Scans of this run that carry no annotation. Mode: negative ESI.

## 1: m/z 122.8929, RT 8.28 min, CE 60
strong (>30%): 89.6708 72.4875 57.6115 50.5172 51.0701

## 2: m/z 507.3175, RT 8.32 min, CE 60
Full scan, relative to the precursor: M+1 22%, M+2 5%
strong (>30%): 78.9575 406.9061 320.1891 131.0703 303.6773 70.9700

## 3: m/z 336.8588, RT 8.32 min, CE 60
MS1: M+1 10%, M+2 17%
strong (>30%): 92.3424 243.7937 158.3264 103.6171 122.7842 75.2096 53.7540 52.8727 59.8095

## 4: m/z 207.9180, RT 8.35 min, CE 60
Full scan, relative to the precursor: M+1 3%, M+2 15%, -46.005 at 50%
strong (>30%): 61.9870
medium (5-30%): 92.3419
weak (<5%): 87.9240 77.7618 96.9299 104.5548

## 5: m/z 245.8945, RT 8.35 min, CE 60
strong (>30%): 61.9869
weak (<5%): 91.9195 164.6491 92.3440 142.4223 60.2906 70.5401 75.3206 55.0704

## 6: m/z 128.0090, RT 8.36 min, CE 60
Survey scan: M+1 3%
strong (>30%): 85.4042 119.2356 69.5873 61.7808

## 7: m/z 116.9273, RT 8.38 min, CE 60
strong (>30%): 99.9244
medium (5-30%): 116.9272 100.9245

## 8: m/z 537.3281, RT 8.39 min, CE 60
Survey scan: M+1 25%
strong (>30%): 78.9576 324.7791 199.9252 360.7095 407.1130 149.1135

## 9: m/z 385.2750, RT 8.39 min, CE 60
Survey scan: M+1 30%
strong (>30%): 135.0439 158.5361 132.9639 69.1499 231.5007 56.4924 59.0951 52.7239

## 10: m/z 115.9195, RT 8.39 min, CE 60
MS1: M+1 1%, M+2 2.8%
strong (>30%): 99.9244
medium (5-30%): 115.9194
weak (<5%): 100.9245 97.9300

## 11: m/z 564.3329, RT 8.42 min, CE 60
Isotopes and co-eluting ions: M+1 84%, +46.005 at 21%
strong (>30%): 116.0494 380.3266 258.2794 242.1164 103.9169 101.0386

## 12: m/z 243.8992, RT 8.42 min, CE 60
strong (>30%): 61.9869
weak (<5%): 89.9243 119.9224

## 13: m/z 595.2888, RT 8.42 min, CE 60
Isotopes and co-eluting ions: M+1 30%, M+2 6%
strong (>30%): 78.9577
medium (5-30%): 271.9731 332.7897 349.1231 390.2151 162.0402 56.9972 231.8747 190.8351 140.9873 54.0301

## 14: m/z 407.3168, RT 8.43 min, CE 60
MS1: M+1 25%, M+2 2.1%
strong (>30%): 94.2505 292.4190 53.5823

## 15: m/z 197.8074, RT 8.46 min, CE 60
strong (>30%): 162.8380 160.8413
medium (5-30%): 61.9869
weak (<5%): 159.8401 60.9299 161.8346

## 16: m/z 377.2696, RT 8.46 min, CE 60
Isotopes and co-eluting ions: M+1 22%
strong (>30%): 377.2688 81.0331 315.2706 359.2584 342.8045 81.0969 84.0544 60.0665 185.0645 50.0535

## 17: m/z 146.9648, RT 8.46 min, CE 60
strong (>30%): 61.9869
medium (5-30%): 87.9239

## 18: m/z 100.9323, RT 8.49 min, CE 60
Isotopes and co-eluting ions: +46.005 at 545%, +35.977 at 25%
strong (>30%): 100.9320
medium (5-30%): 52.9384

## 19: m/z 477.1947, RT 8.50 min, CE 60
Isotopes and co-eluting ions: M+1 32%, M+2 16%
strong (>30%): 78.9575 99.9243 61.9868
medium (5-30%): 190.0856 269.2642 69.0028 142.8762

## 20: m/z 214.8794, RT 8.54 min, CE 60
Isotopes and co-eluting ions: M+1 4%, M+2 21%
strong (>30%): 144.0079 122.8930
medium (5-30%): 61.9869 99.9241 116.9269

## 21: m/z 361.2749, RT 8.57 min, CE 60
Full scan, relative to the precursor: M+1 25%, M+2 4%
strong (>30%): 92.3406 92.3460 265.7605 199.3522
medium (5-30%): 65.3673 106.5277 81.6271 181.9848 130.2372 63.1226

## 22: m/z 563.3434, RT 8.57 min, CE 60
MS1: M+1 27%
strong (>30%): 402.1035 510.9289 504.2034 262.7815 259.9517 204.1989

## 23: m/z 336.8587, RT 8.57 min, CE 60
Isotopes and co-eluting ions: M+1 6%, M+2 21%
strong (>30%): 158.1328 147.0298 234.0262 195.1451 291.7708 87.9243 233.7579

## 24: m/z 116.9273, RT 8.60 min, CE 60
strong (>30%): 99.9244
medium (5-30%): 116.9271 100.9245
weak (<5%): 101.9230

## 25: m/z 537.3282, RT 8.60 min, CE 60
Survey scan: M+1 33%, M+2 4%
strong (>30%): 78.9578 448.3070 184.9398 366.9911 53.0424

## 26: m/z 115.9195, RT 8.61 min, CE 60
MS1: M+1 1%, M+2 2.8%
strong (>30%): 99.9244
medium (5-30%): 115.9194
weak (<5%): 100.9245 97.9299

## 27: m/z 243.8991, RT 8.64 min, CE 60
strong (>30%): 61.9869
weak (<5%): 89.9245 119.9227

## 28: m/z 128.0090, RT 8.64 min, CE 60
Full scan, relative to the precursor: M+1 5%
strong (>30%): 92.3405 92.3455 50.7084 97.7644 80.7990 96.7883 106.7283 56.4779 68.0875 52.6953 54.8447

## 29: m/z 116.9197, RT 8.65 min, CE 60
strong (>30%): 99.9244
medium (5-30%): 100.9245

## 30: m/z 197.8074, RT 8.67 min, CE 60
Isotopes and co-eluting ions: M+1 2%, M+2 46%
strong (>30%): 162.8382 160.8411 61.9868
medium (5-30%): 120.2085 80.5211 84.6873 76.6413 90.2256

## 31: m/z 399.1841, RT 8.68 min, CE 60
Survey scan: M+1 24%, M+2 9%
strong (>30%): 99.9245 116.9272
medium (5-30%): 115.9197 108.0228 100.9320 202.1036

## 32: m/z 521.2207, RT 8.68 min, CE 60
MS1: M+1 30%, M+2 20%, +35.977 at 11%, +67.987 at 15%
strong (>30%): 320.9245 134.9325 297.9828 508.4590 200.8892 166.9410

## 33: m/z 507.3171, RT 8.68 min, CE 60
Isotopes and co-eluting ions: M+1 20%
strong (>30%): 96.9590 193.7820 159.1082 119.9647 441.3241 248.7793

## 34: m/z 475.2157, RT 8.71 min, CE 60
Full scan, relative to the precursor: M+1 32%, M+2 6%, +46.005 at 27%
strong (>30%): 116.9272 99.9244
medium (5-30%): 115.9197
weak (<5%): 100.9246 117.9275 100.9320 263.0827 103.0358 50.9159

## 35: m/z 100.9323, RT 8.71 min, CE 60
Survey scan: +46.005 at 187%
strong (>30%): 100.9322
medium (5-30%): 99.1112 87.9071

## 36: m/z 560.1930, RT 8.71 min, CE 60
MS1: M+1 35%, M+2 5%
strong (>30%): 116.9273 99.9245
medium (5-30%): 115.9194 61.9869
weak (<5%): 229.0611 96.9151 70.9206

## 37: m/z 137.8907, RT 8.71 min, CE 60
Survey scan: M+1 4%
strong (>30%): 99.9244
medium (5-30%): 100.9244 137.8907 101.9229 93.0332
weak (<5%): 50.9255

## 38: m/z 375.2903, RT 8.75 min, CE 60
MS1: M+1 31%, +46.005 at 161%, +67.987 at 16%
strong (>30%): 92.3447 79.3258 90.8169 84.4978 68.8868 77.4818 101.3970 75.0522

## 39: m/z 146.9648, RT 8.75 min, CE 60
strong (>30%): 61.9869
weak (<5%): 87.9238 58.9575

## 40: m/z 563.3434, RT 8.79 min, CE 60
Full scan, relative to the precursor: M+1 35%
strong (>30%): 315.7911 381.4254 151.1890 292.6945 175.8272 80.9517 71.0784

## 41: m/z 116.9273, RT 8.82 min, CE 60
strong (>30%): 99.9244
medium (5-30%): 116.9272 100.9245

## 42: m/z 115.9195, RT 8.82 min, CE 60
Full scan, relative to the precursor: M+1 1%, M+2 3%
strong (>30%): 99.9245
medium (5-30%): 115.9194
weak (<5%): 100.9246 97.9301

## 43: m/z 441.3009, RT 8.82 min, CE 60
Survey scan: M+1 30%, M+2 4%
strong (>30%): 78.9576
medium (5-30%): 441.2982 89.0001 100.8894

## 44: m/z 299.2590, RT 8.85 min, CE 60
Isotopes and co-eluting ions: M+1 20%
strong (>30%): 299.2587
medium (5-30%): 125.9404 246.9914 229.1957

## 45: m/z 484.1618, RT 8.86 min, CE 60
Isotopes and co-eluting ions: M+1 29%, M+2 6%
strong (>30%): 116.9273 99.9244 115.9193
medium (5-30%): 61.9869
weak (<5%): 191.9408 301.1794 100.9317

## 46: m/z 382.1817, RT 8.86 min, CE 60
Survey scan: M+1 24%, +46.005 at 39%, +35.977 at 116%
strong (>30%): 99.9242
medium (5-30%): 116.0668 310.2694 100.9254 102.9511 175.8198 133.1724 70.0226 58.0075

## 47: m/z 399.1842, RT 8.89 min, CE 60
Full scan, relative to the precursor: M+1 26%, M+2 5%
strong (>30%): 116.9272 99.9244
medium (5-30%): 115.9194 100.9321 100.9244 117.9274
weak (<5%): 84.9372

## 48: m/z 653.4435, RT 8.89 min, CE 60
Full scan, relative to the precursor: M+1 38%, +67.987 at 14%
strong (>30%): 92.3420 302.1125 128.0735 132.8886
medium (5-30%): 64.3410

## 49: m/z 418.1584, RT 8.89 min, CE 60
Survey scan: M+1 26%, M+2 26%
strong (>30%): 99.9243 118.8982
medium (5-30%): 61.9869 112.0608
weak (<5%): 124.1194 102.0109 198.8067 93.9623 150.1925 86.9327

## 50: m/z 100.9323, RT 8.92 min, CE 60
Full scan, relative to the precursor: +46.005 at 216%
strong (>30%): 99.9244
medium (5-30%): 100.9246 100.9322
weak (<5%): 100.9594

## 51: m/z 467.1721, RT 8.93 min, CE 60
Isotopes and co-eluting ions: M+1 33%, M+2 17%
strong (>30%): 99.9245 61.9867 422.0159 321.3746 61.9834 63.9381

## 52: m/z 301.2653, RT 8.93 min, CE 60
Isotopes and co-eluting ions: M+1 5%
strong (>30%): 213.4888 92.6131 219.6465 203.1457 227.6114 86.6950 75.2698

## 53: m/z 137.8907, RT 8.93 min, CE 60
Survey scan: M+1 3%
strong (>30%): 99.9243 100.9245
medium (5-30%): 137.8903 101.9229 93.0333
weak (<5%): 101.9285 76.0145

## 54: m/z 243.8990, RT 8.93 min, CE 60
strong (>30%): 61.9869
weak (<5%): 89.9243 119.9230

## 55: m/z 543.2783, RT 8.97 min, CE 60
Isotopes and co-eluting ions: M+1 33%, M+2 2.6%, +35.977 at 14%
strong (>30%): 115.9194 99.9243 100.9322
medium (5-30%): 387.1261 166.9508 68.9661 81.9352

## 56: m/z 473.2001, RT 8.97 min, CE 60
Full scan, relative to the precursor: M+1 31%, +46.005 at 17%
strong (>30%): 116.9272 99.9244
medium (5-30%): 416.4307 381.3674 210.1860

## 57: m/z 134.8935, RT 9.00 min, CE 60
strong (>30%): 99.9241 134.8934
medium (5-30%): 87.8672 52.7544 65.2337 55.1509

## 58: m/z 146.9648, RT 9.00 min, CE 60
strong (>30%): 61.9869
weak (<5%): 87.9237

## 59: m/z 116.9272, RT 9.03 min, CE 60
strong (>30%): 99.9245
medium (5-30%): 100.9246 116.9273

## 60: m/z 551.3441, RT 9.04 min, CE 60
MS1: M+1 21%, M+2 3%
strong (>30%): 92.3403
medium (5-30%): 166.6398 201.9057 127.5514 67.3708 116.9179 54.8695

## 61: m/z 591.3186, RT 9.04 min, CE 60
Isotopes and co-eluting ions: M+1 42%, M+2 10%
strong (>30%): 140.9916 398.0937 538.6303 179.9460 97.0879

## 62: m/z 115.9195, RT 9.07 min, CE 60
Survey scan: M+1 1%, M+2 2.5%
strong (>30%): 99.9244
medium (5-30%): 115.9194
weak (<5%): 100.9246 97.9301

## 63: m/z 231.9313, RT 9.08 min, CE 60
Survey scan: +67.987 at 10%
strong (>30%): 99.9242 61.9868
medium (5-30%): 220.4628 81.5020 111.2252 74.7220 94.9030 108.4693 87.5524 60.5327

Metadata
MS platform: Thermo Q Exactive Orbitrap
Sample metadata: run type: pooled QC; chromatography: Reversed phase; ACQUITY UPLC HSS T3 (100 x 2.1mm, 1.8um); material: Feces; duration: 2 weeks
Data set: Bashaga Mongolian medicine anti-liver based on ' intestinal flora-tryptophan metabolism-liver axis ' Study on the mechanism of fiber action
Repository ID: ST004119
